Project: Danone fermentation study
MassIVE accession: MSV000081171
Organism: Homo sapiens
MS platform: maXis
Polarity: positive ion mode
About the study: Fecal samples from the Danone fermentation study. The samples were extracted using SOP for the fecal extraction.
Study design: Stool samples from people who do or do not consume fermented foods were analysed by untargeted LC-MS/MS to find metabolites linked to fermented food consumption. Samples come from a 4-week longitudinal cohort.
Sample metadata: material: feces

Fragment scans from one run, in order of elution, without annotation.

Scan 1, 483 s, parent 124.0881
strong (>30%): 124.0877
weak (<5%): 83.0566

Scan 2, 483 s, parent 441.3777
strong (>30%): 441.3747
medium (5-30%): 81.0711 107.9667 163.0772 171.1212 205.1575 210.0352 218.9268 232.8882 271.2428 321.3411 323.0286 330.1292 394.8403

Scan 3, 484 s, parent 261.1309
strong (>30%): 261.1311
medium (5-30%): 124.0859 135.1205 148.0873 164.1021 201.1169 220.1337
weak (<5%): 89.9931 204.1023

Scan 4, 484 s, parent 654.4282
strong (>30%): 337.1035
medium (5-30%): 338.1038 339.1166 652.4482 654.4221
weak (<5%): 158.9645 651.4398

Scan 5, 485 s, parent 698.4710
strong (>30%): 698.4689
medium (5-30%): 175.1307 186.1222 226.9532 243.1551 244.1640 337.0987 505.3421 619.3968 661.4228 688.4790 692.6796 695.4654 695.9802

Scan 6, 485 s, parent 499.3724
strong (>30%): 499.3740
medium (5-30%): 158.9614 226.9498 429.3427 497.3879
weak (<5%): 104.1098 191.0996 219.1348 227.9523 279.1566 293.1703 320.8751 362.9267 497.3329

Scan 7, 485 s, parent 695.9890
strong (>30%): 87.0454 226.9506 244.1676 273.7015 337.1146 389.2535 447.2944 558.8533 561.3592 592.6843 621.4199 626.8664 692.4078 692.5924

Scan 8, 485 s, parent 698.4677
strong (>30%): 698.4683
medium (5-30%): 226.9545 273.1821 696.4769 696.5083
weak (<5%): 99.0806 215.1451 302.2197 331.2308 337.1031 390.2562 620.0630 688.4859 695.9854

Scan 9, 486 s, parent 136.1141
strong (>30%): 136.1116
weak (<5%): 97.0668 117.9608 121.0875 133.9767 134.0988

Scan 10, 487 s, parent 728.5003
strong (>30%): 728.4951
medium (5-30%): 90.9760 117.0915 218.9382 273.1395 332.2283 337.1062 365.1352 624.7247 685.4215 698.4628 725.5425 726.0229 726.2087

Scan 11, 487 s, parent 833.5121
strong (>30%): 833.5089
medium (5-30%): 87.0429 123.0779 210.1200 226.9507 278.0806 317.3862 420.8445 445.3151 477.2819 771.5139 830.9373 831.5245 831.5802

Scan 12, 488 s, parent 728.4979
strong (>30%): 728.4979
medium (5-30%): 175.1293 184.8888 337.0992 724.6040 725.4741 725.6094 726.5274
weak (<5%): 115.0761 215.1435 255.1479 357.2624 358.2657 724.7963

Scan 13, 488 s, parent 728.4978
strong (>30%): 728.4992
medium (5-30%): 724.6093 725.6053
weak (<5%): 101.1024 215.1466 233.1864 313.2292 320.8581 690.1721 724.4722 724.4954 725.4745 726.0305 726.5203

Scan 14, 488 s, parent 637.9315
strong (>30%): 87.0440 200.1275 203.1283 226.9504 362.9327 617.4005 617.9086 637.9310
medium (5-30%): 145.0901 287.6818 325.1972 463.7534 603.9370 635.3920

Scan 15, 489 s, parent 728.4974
strong (>30%): 728.4982
medium (5-30%): 726.0199 726.5211
weak (<5%): 175.1275 186.1265 273.1860 389.2523 724.5999 724.9684 725.3969 725.4886 725.6099 726.1545 726.6224

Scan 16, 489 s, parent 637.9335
strong (>30%): 87.0427 158.9629 203.1231 226.9464 362.9167 604.8605 617.9114 635.4584 637.9242
medium (5-30%): 258.1635 316.7077 588.3936 617.4020 636.4261

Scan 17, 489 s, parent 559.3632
strong (>30%): 559.3657
medium (5-30%): 117.0662 206.1399 213.1085 226.9499 235.1615 290.1618 352.9020 556.9037
weak (<5%): 87.0458 158.9718 281.2903 495.3493 537.3836

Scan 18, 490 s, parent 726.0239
strong (>30%): 117.0907 226.9511 723.6059 724.4711 726.0190
medium (5-30%): 175.1317 233.1722 244.1644 313.1952 592.8149 593.3315 621.3146 723.4027 723.4777

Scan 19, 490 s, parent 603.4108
strong (>30%): 603.4101
medium (5-30%): 600.9086 601.3744 601.4141
weak (<5%): 128.9562 212.1453 226.9537 293.2061 317.2055 336.8888 337.0993 383.2737 433.7880 600.3925

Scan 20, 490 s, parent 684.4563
strong (>30%): 684.4484
medium (5-30%): 90.9772 226.9484 337.1078 338.1040 365.1288 366.1373 447.3005 503.3233 592.8330 648.8838 661.4470 680.9478 681.4417

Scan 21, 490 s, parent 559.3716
strong (>30%): 559.3685
medium (5-30%): 127.1513 146.0952 157.1192 177.1136 186.9171 216.9197 242.1064 355.0647 362.9223 378.8252 536.3794 545.3777 557.4147

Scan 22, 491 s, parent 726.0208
strong (>30%): 117.0902 233.1749 723.5855 724.4714 726.0199
medium (5-30%): 175.1328 186.1280 331.1835 389.2498 424.8084 621.3344 622.4030 718.0143 723.4998

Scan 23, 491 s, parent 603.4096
strong (>30%): 603.4097
medium (5-30%): 601.4430
weak (<5%): 87.0440 206.1392 216.9195 274.3172 293.2009 344.7957 366.1614 403.2474 444.3446 600.4656 600.8621 600.9280

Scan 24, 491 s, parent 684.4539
strong (>30%): 684.4554
medium (5-30%): 366.1323 421.2785 645.6188 680.9360 681.3974 681.4417 681.6544 682.4697
weak (<5%): 203.1312 346.2361 661.4393 681.9719 682.6616

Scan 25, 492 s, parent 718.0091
strong (>30%): 99.0801 117.0908 175.1333 186.1245 215.1415 244.1669 505.3347
medium (5-30%): 101.0947 157.1020 233.1758 273.1856 302.2081 331.2271 447.2923

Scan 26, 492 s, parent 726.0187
strong (>30%): 117.0870 175.1326 186.1259 447.2913 724.4623 726.0200
medium (5-30%): 158.9651 331.2242 389.2589 563.3934 564.3829 621.4181 677.4521 723.3231

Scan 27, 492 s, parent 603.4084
strong (>30%): 603.4087
medium (5-30%): 157.1220 601.4510
weak (<5%): 95.0497 113.1308 186.9069 206.1533 237.1310 264.9316 302.8184 573.7126 600.3981 600.4561 601.2298

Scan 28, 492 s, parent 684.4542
strong (>30%): 684.4578
medium (5-30%): 87.0418 271.1518 366.1324 381.3795 645.6262 646.6445 663.6331 680.9565 681.3854 681.4402 681.6577 681.9486 682.4789

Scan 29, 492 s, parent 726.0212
strong (>30%): 117.0895 724.4644 726.0213
medium (5-30%): 175.1293 186.1289 215.1420 226.9516 389.2574 447.2974 505.3365 718.0047 723.3964 723.4877 723.5972

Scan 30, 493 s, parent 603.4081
strong (>30%): 603.4092
medium (5-30%): 90.9763 158.9602 337.1026 600.8770 600.9234 601.4224
weak (<5%): 128.9564 301.2240 347.2233 600.3920 600.7489 601.3726 601.4673
